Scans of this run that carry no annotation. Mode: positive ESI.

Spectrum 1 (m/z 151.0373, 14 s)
82.0152;153 | 86.9946;651 | 87.9962;122 | 96.9901;126 | 100.0265;406
105.0056;1000 | 106.0052;194 | 110.0114;202 | 118.0366;325 | 123.0164;500
125.0121;48 | 128.0207;462 | 129.0209;146 | 146.0338;161

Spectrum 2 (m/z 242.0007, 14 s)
98.9857;139 | 116.9935;451 | 144.9855;161 | 151.0476;161 | 162.9972;1000
163.9953;294 | 164.9924;321 | 182.0132;142 | 183.9916;203 | 185.0149;124
190.9911;536 | 191.9822;133 | 211.9728;151 | 218.9854;249

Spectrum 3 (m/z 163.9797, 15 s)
82.0646;389 | 85.0375;597 | 86.0333;375 | 102.0947;972 | 103.0437;1000
103.0936;792 | 104.0465;625 | 105.0462;514 | 162.1149;208 | 163.9809;417

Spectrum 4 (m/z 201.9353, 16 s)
85.0304;1000 | 116.0710;72 | 156.9807;99 | 175.9905;87 | 192.0636;66

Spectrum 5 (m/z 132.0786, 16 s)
84.0601;14 | 86.0747;25 | 87.0573;173 | 87.0805;118 | 88.0618;12
90.0569;977 | 91.0592;33 | 114.0676;72 | 115.0526;32 | 116.0668;13
132.0786;1000

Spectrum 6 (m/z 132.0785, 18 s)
87.0576;160 | 87.0808;83 | 90.0573;1000 | 91.0613;19 | 114.0663;63
115.0516;46 | 132.0783;809

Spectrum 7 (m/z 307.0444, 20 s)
147.0448;95 | 158.9304;81 | 162.1149;86 | 169.9894;83 | 175.0022;214
175.1245;182 | 176.0391;126 | 184.0115;108 | 185.9604;236 | 188.0273;92
188.0828;92 | 251.0188;104 | 293.0143;86 | 307.0432;1000

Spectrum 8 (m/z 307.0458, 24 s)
83.0190;210 | 84.0474;461 | 119.0526;185 | 123.0588;461 | 136.0713;185
137.0486;276 | 158.9249;379 | 162.0462;165 | 163.9771;239 | 166.0031;230
174.9832;243 | 175.0069;609 | 200.9909;185 | 307.0464;1000

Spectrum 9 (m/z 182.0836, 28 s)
86.0666;56 | 91.0574;812 | 94.0692;80 | 95.0519;398 | 96.0539;106
98.9891;66 | 105.0480;109 | 119.0515;640 | 123.0465;386 | 124.0519;86
136.0772;1000 | 147.0490;85 | 150.0542;82 | 165.0589;146

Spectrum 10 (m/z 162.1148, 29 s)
79.0239;33 | 84.0468;198 | 85.0312;775 | 85.0529;41 | 99.0451;37
102.0932;245 | 103.0401;442 | 116.0730;61 | 121.0511;29 | 130.0433;39
130.0666;30 | 135.0955;46 | 149.0347;30 | 162.1139;1000

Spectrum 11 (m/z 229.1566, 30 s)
86.0985;24 | 96.0832;180 | 97.0882;26 | 98.0622;44 | 114.0571;138
114.0932;57 | 116.0732;46 | 124.0786;51 | 142.0886;944 | 143.0930;36
174.9838;12 | 229.1567;1000

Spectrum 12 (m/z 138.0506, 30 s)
82.0424;189 | 83.0265;37 | 92.0264;60 | 94.0424;300 | 110.0371;1000
111.0396;51 | 112.0496;20 | 119.0378;727 | 120.0356;27 | 128.0474;26
138.0487;171

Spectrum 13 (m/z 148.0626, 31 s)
83.9129;29 | 84.0476;1000 | 84.0851;40 | 85.0327;24 | 85.0501;110
86.1235;17 | 91.0573;35 | 93.0414;46 | 94.0667;37 | 102.0575;91
103.0565;19 | 111.0450;35 | 130.0506;203 | 135.0288;33

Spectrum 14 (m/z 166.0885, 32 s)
77.0390;12 | 79.0563;104 | 91.0572;34 | 93.0718;64 | 95.0526;76
102.0494;13 | 103.0560;370 | 104.0594;36 | 105.0469;48 | 107.0521;44
120.0829;1000 | 121.0876;76 | 123.0426;11 | 166.0903;11

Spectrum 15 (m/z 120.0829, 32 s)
77.0349;35 | 78.0395;47 | 80.0520;28 | 91.0565;212 | 92.0296;53
93.0464;28 | 93.0699;104 | 95.0515;72 | 96.0452;48 | 103.0570;1000
103.8720;40 | 104.0558;47 | 105.0471;144 | 120.0846;630

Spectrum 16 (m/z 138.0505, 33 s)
82.0426;300 | 83.0267;26 | 92.0264;30 | 94.0419;257 | 95.0450;32
109.0515;19 | 110.0369;1000 | 111.0388;64 | 119.0150;23 | 119.0375;776
120.0205;24 | 120.0400;38 | 128.0482;37 | 138.0506;176

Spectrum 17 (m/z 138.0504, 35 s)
82.0422;182 | 83.0261;24 | 92.0271;20 | 93.0106;15 | 94.0419;341
110.0372;1000 | 111.0391;25 | 119.0370;562 | 120.0209;42 | 120.0405;22
128.0461;21 | 138.0513;135

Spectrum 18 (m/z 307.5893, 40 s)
76.0243;352 | 80.0526;86 | 84.0475;1000 | 85.0445;159 | 86.0090;116
130.0511;259 | 131.0474;162 | 177.0343;201 | 179.0529;109 | 185.0414;130
189.0134;102 | 231.0451;110 | 235.0219;141 | 243.0488;103

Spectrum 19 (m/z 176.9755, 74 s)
93.0368;64 | 100.0764;226 | 100.1251;56 | 115.0589;98 | 116.0034;179
119.0504;295 | 130.0676;1000 | 131.0013;103 | 150.0231;167 | 158.0605;543
172.9401;85

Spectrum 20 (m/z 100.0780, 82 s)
82.0666;55 | 83.0889;65 | 84.0834;102 | 85.0324;84 | 100.0779;1000

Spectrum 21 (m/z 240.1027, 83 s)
86.0994;142 | 112.9590;80 | 133.0413;122 | 134.0688;87 | 141.0728;104
156.0761;108 | 157.0184;118 | 162.0655;111 | 164.1173;108 | 168.0728;167
190.9647;177 | 212.1207;118 | 230.0753;132 | 240.1056;1000

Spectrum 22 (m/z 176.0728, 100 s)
84.9597;189 | 92.9688;99 | 101.9898;121 | 102.9728;161 | 105.0437;99
113.0125;149 | 116.9877;99 | 130.0660;1000 | 131.0536;108 | 131.0688;183
132.9660;161 | 138.9959;133 | 158.0607;229 | 176.0732;146

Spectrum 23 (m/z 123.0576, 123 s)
78.0348;102 | 79.8829;26 | 80.0521;562 | 80.1094;6 | 81.0355;13
95.0621;13 | 96.0481;125 | 106.0324;46 | 123.0577;1000

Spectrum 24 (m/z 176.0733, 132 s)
84.9610;373 | 91.9583;103 | 102.9714;103 | 118.0882;39 | 130.0682;1000
150.9645;70 | 153.9551;103 | 158.0581;188 | 159.0630;191 | 165.0117;106
176.0724;133

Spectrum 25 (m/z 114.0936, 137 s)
79.0443;45 | 79.0563;109 | 90.9500;101 | 97.0690;70 | 105.0519;51
114.0930;1000

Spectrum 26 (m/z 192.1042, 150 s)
93.0730;27 | 106.0646;50 | 107.0774;157 | 108.0835;117 | 109.0849;33
117.0659;25 | 134.0616;275 | 135.0508;28 | 147.0639;40 | 149.0853;82
150.0922;286 | 164.0695;29 | 174.0951;25 | 192.1044;1000

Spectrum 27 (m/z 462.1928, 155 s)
76.0210;500 | 81.0393;314 | 84.0479;1000 | 86.1004;848 | 98.9875;500
104.1090;279 | 125.0048;579 | 162.0273;319 | 177.0350;794 | 179.0539;441
184.0763;750 | 231.0382;284 | 288.0618;358 | 460.4089;348

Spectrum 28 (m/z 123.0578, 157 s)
78.0331;155 | 80.0516;628 | 80.1069;53 | 96.0485;251 | 123.0582;1000

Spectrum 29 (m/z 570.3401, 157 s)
81.0713;23 | 83.0893;35 | 86.0983;501 | 95.0667;25 | 98.9872;126
104.1091;337 | 125.0018;489 | 184.0758;1000 | 185.0796;48 | 412.2113;63
534.3251;41 | 552.3320;66 | 553.3328;35 | 570.3408;168

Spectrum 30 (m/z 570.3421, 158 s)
79.0583;20 | 86.0991;366 | 98.9859;28 | 104.1085;243 | 125.0019;396
184.0753;1000 | 185.0794;66 | 258.1148;34 | 412.2109;24 | 452.2472;30
534.3179;41 | 552.3336;26 | 568.3245;48 | 570.3351;103

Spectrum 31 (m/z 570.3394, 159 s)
85.0303;41 | 86.0988;545 | 98.9863;95 | 104.1090;270 | 125.0008;350
143.0160;29 | 184.0751;1000 | 185.0811;32 | 186.0797;30 | 258.1004;26
534.3157;28 | 552.3348;57 | 568.3253;104 | 570.3419;86

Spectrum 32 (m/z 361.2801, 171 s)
83.0889;61 | 84.0837;39 | 85.0310;1000 | 86.0344;39 | 107.0520;15
129.0831;16 | 144.1064;91 | 145.0518;64 | 162.1170;17 | 163.1524;16
181.1598;20 | 283.1924;21 | 301.2025;18 | 361.2825;119

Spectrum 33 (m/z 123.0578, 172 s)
78.0357;34 | 79.0390;52 | 80.0528;559 | 96.0488;85 | 123.0579;1000

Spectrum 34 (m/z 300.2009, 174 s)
79.0570;739 | 81.0730;382 | 83.0914;185 | 91.0588;378 | 93.0706;1000
95.0907;219 | 115.0653;177 | 119.0607;193 | 119.0880;365 | 133.1067;185
142.0833;336 | 150.1052;177 | 161.1002;206 | 184.1068;189

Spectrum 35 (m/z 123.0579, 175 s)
78.0348;53 | 80.0521;541 | 96.0476;349 | 106.0289;44 | 123.0584;1000

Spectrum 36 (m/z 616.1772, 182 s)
184.0741;56 | 483.1267;131 | 484.1332;52 | 496.1525;98 | 497.1435;358
498.1494;1000 | 499.1534;286 | 500.1549;50 | 555.1692;61 | 557.1641;837
558.1661;289 | 559.1683;67 | 614.1804;67 | 616.1768;786

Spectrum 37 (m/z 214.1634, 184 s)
75.0283;163 | 79.0229;1000 | 91.0552;103 | 93.0419;221 | 95.0185;224
97.0326;115 | 105.0507;125 | 105.9748;87 | 131.0943;112 | 144.0845;90
145.1023;99 | 167.0825;119 | 173.1386;109 | 191.1569;141

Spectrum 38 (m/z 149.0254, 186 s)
84.0460;20 | 92.0249;31 | 93.0357;164 | 109.0773;20 | 111.0470;131
121.0375;719 | 122.0394;78 | 149.0251;1000

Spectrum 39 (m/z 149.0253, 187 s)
77.0402;36 | 93.0346;111 | 111.0449;146 | 119.0876;34 | 121.0350;457
122.0397;43 | 149.0254;1000

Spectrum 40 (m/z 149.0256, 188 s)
84.0499;49 | 93.0340;101 | 106.9070;35 | 121.0318;698 | 133.0914;19
134.0558;38 | 149.0255;1000

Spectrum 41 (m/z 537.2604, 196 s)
80.0535;66 | 86.0984;407 | 91.0569;63 | 96.0476;69 | 98.9879;49
104.1093;218 | 107.0872;165 | 119.0885;545 | 123.0573;1000 | 125.0027;218
129.0595;47 | 135.0840;101 | 184.0763;609 | 415.2141;75

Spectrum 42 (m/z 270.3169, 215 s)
79.0562;52 | 81.0731;94 | 85.1049;67 | 95.0887;52 | 121.1050;71
131.0893;52 | 135.0703;57 | 149.1390;59 | 154.9385;57 | 165.1547;52
186.0186;113 | 216.0235;57 | 253.1601;50 | 270.3190;1000

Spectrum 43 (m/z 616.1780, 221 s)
86.0984;130 | 184.0761;61 | 469.1087;54 | 471.1223;55 | 482.1240;62
483.1251;98 | 497.1422;423 | 498.1508;1000 | 499.1543;438 | 555.1666;61
557.1637;793 | 558.1661;213 | 614.1807;123 | 616.1774;742

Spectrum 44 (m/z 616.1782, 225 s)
86.1000;41 | 125.0006;40 | 483.1286;196 | 484.1340;47 | 496.1598;201
497.1414;397 | 498.1515;1000 | 499.1515;354 | 500.1668;61 | 555.1633;56
556.1691;47 | 557.1636;699 | 558.1658;222 | 616.1784;639

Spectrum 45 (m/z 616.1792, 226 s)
86.0994;39 | 184.0740;42 | 469.1046;54 | 483.1308;94 | 496.1481;92
497.1420;229 | 498.1495;1000 | 499.1516;315 | 555.1633;65 | 557.1643;638
558.1658;150 | 559.1628;78 | 614.1939;41 | 616.1775;557

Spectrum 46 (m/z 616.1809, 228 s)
86.0989;56 | 469.1105;48 | 483.1250;83 | 484.1316;79 | 496.1514;83
497.1458;275 | 498.1491;1000 | 499.1517;311 | 500.1631;50 | 557.1643;798
558.1656;269 | 559.1624;53 | 614.1873;56 | 616.1769;623

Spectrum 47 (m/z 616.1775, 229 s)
86.0991;47 | 184.0776;94 | 483.1262;138 | 484.1351;121 | 496.1528;98
497.1428;489 | 498.1497;1000 | 499.1555;401 | 555.1696;47 | 557.1652;754
558.1659;254 | 559.1727;54 | 614.1846;51 | 616.1787;671

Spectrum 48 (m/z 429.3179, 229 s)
81.0728;85 | 91.0564;65 | 132.0804;223 | 166.9802;42 | 181.1088;54
185.1222;43 | 198.9421;39 | 200.1778;43 | 229.1586;46 | 232.0852;47
235.1048;46 | 362.2894;36 | 427.2719;67 | 429.3189;1000

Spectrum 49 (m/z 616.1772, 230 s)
86.0636;35 | 184.0754;86 | 483.1298;87 | 484.1300;78 | 496.1534;52
497.1458;307 | 498.1503;1000 | 499.1525;255 | 500.1489;45 | 555.1702;78
557.1633;586 | 558.1655;302 | 614.1797;44 | 616.1784;673

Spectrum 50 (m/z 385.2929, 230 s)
83.0858;132 | 85.0272;252 | 91.0587;110 | 97.1051;103 | 108.0906;84
131.0658;87 | 139.0798;94 | 217.1067;90 | 229.1124;123 | 301.2149;74
324.6702;94 | 339.1657;106 | 339.2564;77 | 385.2880;1000

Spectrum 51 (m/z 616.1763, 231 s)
86.0993;66 | 184.0733;127 | 483.1239;154 | 484.1284;87 | 496.1504;73
497.1465;388 | 498.1492;1000 | 499.1576;389 | 500.1559;80 | 555.1618;76
557.1635;891 | 558.1653;275 | 559.1659;82 | 616.1743;642

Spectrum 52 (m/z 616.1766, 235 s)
89.0640;102 | 184.0752;80 | 415.2538;51 | 483.1270;175 | 484.1360;83
497.1464;445 | 498.1511;1000 | 499.1556;299 | 500.1571;95 | 555.1661;67
557.1663;781 | 558.1722;306 | 559.1614;51 | 616.1794;771

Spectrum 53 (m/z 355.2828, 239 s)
98.9864;234 | 117.9958;109 | 141.9801;146 | 143.0845;90 | 145.0386;97
160.1104;112 | 162.0982;75 | 209.8140;87 | 226.9452;97 | 268.0628;103
297.1892;78 | 333.8353;81 | 345.2128;112 | 355.2824;1000

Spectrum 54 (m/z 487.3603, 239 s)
87.9334;43 | 91.0583;36 | 98.9878;59 | 107.0847;35 | 111.0522;35
218.0986;37 | 263.9085;34 | 274.9712;43 | 283.1684;37 | 313.2760;108
362.8200;35 | 382.1731;34 | 454.3403;36 | 487.3595;1000

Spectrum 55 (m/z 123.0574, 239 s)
78.0368;70 | 79.0351;22 | 80.0516;840 | 82.0665;15 | 83.0626;17
87.0545;11 | 95.0609;33 | 96.0481;172 | 105.0479;20 | 106.0241;15
110.0593;15 | 116.9829;18 | 120.9641;11 | 123.0577;1000

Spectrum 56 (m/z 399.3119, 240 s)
76.9257;48 | 81.0710;72 | 98.9877;67 | 105.0751;67 | 107.0540;61
118.0775;65 | 125.0003;120 | 142.9807;52 | 157.9931;52 | 170.1044;56
202.9675;48 | 208.9430;65 | 281.2511;70 | 399.3096;1000

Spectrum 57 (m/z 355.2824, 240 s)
77.0420;139 | 112.1156;113 | 131.0660;120 | 131.0867;179 | 132.0806;117
169.0675;109 | 213.9463;142 | 216.9562;124 | 219.1123;128 | 221.1106;142
251.1340;135 | 255.9794;131 | 321.2892;139 | 355.2793;1000

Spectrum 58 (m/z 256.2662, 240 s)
79.0047;113 | 88.0738;123 | 95.0593;85 | 102.0727;128 | 111.0832;259
111.1319;31 | 116.1105;113 | 167.9155;74 | 168.0552;113 | 175.9868;90
221.1565;59 | 256.2682;1000

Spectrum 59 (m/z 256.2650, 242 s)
74.9396;80 | 79.0543;116 | 83.0929;89 | 88.0755;51 | 102.0932;121
107.0640;77 | 113.0267;89 | 133.0911;65 | 144.1351;118 | 149.1321;94
204.0937;46 | 215.8957;65 | 239.2403;75 | 256.2678;1000

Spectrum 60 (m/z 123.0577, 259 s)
78.0350;114 | 79.0438;15 | 80.0518;970 | 81.0556;27 | 96.0483;213
105.0461;15 | 116.9738;15 | 123.0580;1000

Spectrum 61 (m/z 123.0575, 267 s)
78.0364;49 | 79.0428;17 | 80.0518;516 | 96.0133;19 | 96.0453;128
100.9525;12 | 106.0286;15 | 107.0625;18 | 107.0764;18 | 121.0433;13
123.0570;1000

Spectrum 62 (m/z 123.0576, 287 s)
78.0366;50 | 79.0430;18 | 80.0517;745 | 81.0555;55 | 83.0631;15
84.0580;18 | 95.0646;12 | 96.0452;177 | 105.0733;39 | 106.0303;40
106.0683;28 | 121.0417;26 | 123.0578;1000

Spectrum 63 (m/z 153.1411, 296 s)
107.0020;132 | 110.9615;170 | 112.0908;98 | 117.9642;162 | 124.0883;77
125.1065;106 | 153.1398;1000

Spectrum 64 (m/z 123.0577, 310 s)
78.0353;18 | 79.0386;6 | 80.0517;547 | 83.0616;20 | 96.0480;106
105.0467;17 | 106.0341;27 | 108.0719;16 | 123.0582;1000

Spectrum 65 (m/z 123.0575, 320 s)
78.0363;46 | 79.0461;14 | 80.0516;689 | 81.0553;61 | 83.0641;30
96.0486;113 | 105.0463;33 | 105.0755;13 | 106.0301;22 | 111.0314;8
123.0574;1000

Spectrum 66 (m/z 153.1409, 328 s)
95.0627;182 | 96.0816;70 | 98.0875;61 | 111.0766;63 | 111.0946;74
123.0919;81 | 124.0904;79 | 128.9274;49 | 135.0765;72 | 136.0916;112
137.0975;108 | 153.1416;1000

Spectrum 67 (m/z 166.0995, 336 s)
83.0654;205 | 84.0474;123 | 91.0574;91 | 107.0628;146 | 120.0861;169
122.0750;155 | 124.0635;192 | 124.0891;1000 | 124.1322;50 | 125.0910;452
126.1046;151 | 148.0809;160 | 166.0989;128

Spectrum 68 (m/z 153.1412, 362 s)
82.0565;144 | 94.0685;119 | 112.9139;81 | 123.0838;107 | 124.0898;119
135.0010;100 | 153.1425;1000

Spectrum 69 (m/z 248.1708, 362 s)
105.0506;46 | 107.0622;70 | 123.0563;108 | 124.0615;78 | 124.0888;1000
125.0911;31 | 148.0904;240 | 154.1381;39 | 165.1201;136 | 167.9800;34
187.0861;51 | 189.1176;51 | 206.1191;38 | 242.0293;57

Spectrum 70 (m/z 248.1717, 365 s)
83.0615;19 | 105.0027;60 | 107.0627;115 | 119.0915;68 | 124.0897;1000
125.0928;43 | 148.0915;286 | 152.0716;36 | 165.1147;52 | 206.1401;33
230.1502;59 | 243.2957;20

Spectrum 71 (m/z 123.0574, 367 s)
78.0363;65 | 80.0530;827 | 81.0483;29 | 83.0647;200 | 86.0260;16
96.0452;95 | 107.0746;40 | 123.0580;1000

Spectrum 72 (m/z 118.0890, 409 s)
94.9452;147 | 100.9873;47 | 118.0873;1000

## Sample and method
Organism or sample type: Mus musculus
Instrument: maXis
Material: heart tissue
Health: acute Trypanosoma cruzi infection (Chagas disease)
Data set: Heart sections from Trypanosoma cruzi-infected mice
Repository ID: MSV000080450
